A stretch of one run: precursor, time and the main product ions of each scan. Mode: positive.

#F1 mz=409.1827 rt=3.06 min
mz,intensity
74.924,30
124.035,30
149.057,26
204.073,32
205.075,43
207.138,22
209.119,34
226.202,44
233.158,31
278.168,54
279.161,23
313.061,31
320.048,31
326.129,18
335.152,32
337.027,39
337.341,37
340.867,35
347.298,50
364.038,46
407.186,31
409.185,100

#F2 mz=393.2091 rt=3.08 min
mz,intensity
79.056,14
81.891,15
147.042,26
149.022,61
167.030,23
193.115,17
197.057,21
219.099,20
223.085,22
223.128,21
224.043,18
233.073,19
278.188,17
288.121,15
305.128,20
338.215,14
347.183,14
360.073,24
373.225,16
377.114,25
383.152,22
393.204,100

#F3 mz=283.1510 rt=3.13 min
mz,intensity
81.880,7
86.904,8
109.110,10
111.079,8
143.940,9
164.922,9
186.007,12
190.947,7
195.067,7
207.103,8
208.216,8
211.104,7
216.007,10
221.127,7
221.234,7
234.985,8
237.227,9
250.078,10
265.146,11
275.208,7
281.135,23
283.150,100

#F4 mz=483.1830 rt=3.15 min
mz,intensity
110.031,25
117.060,21
157.032,20
181.051,18
207.100,21
249.072,23
255.117,19
261.921,18
281.137,21
311.102,27
312.079,32
315.124,20
343.127,23
364.137,26
365.140,29
366.130,19
402.105,18
427.440,23
465.801,28
467.258,21
481.256,33
483.182,100

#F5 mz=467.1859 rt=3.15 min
mz,intensity
111.085,33
151.049,37
155.859,37
158.960,27
165.076,24
216.977,24
220.087,23
223.112,36
249.066,22
253.151,34
265.136,37
295.109,30
297.109,29
327.129,22
349.204,20
352.159,27
374.653,42
389.152,21
397.080,30
434.158,29
465.161,27
467.179,100

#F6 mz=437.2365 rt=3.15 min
mz,intensity
101.042,27
181.027,26
189.041,24
211.089,22
213.072,23
227.050,26
228.062,24
235.095,21
265.100,26
266.079,31
267.162,25
285.105,21
303.089,27
305.062,23
335.111,27
337.115,26
349.092,29
401.148,25
410.308,25
417.178,22
418.155,21
437.237,100

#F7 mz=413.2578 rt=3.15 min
mz,intensity
172.042,31
174.074,28
174.111,26
178.910,27
184.074,30
184.160,31
203.056,26
211.083,38
214.046,48
219.075,28
245.114,26
278.161,35
294.026,28
301.123,31
305.083,28
368.101,28
370.101,27
381.763,43
396.283,29
411.170,38
411.185,45
413.264,100

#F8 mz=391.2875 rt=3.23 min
mz,intensity
119.087,36
141.016,43
143.058,41
149.021,41
150.027,45
193.085,35
203.107,36
208.052,34
209.087,40
209.174,44
219.100,100
249.075,49
265.093,32
277.123,36
281.133,44
300.091,31
318.124,34
319.161,30
324.976,35
353.217,33
382.728,35
391.283,34

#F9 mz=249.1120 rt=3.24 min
mz,intensity
92.060,40
114.964,46
151.108,45
172.071,43
182.081,34
188.029,36
191.068,30
191.104,34
203.113,43
212.074,36
213.113,42
215.114,45
219.109,42
227.951,36
229.218,39
231.123,45
233.119,51
233.149,42
234.878,32
246.022,42
247.097,43
249.114,100

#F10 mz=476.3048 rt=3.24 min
mz,intensity
134.118,49
181.043,54
211.078,51
219.105,46
229.079,51
233.082,50
244.106,54
265.139,46
267.160,68
297.147,46
315.162,100
325.167,46
331.149,52
337.108,56
343.076,52
347.985,52
357.160,51
361.862,67
390.115,50
393.926,51
441.220,45
442.203,46

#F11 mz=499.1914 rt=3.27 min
mz,intensity
111.058,17
123.046,17
125.026,19
151.029,17
155.062,17
189.082,21
207.103,22
212.082,25
214.964,18
235.128,21
249.125,19
297.057,34
327.162,20
341.032,17
352.186,24
441.211,20
452.127,18
470.139,19
480.293,18
482.118,26
497.253,24
499.189,100

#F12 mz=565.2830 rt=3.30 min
mz,intensity
151.877,25
209.113,29
246.916,29
255.101,29
267.158,31
277.107,29
284.155,33
299.102,27
305.170,30
308.157,28
321.147,44
323.156,29
337.100,28
350.268,28
361.135,30
365.140,40
366.126,26
377.006,28
509.037,29
563.125,52
563.177,26
565.279,100

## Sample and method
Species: Homo sapiens
Instrument: maXis
Clinical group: healthy
Material: skin swab
Method: electrospray ionization (positive), C18 reverse phase, maXis Impact
Extract: ethanol-water (1:1)
Dataset: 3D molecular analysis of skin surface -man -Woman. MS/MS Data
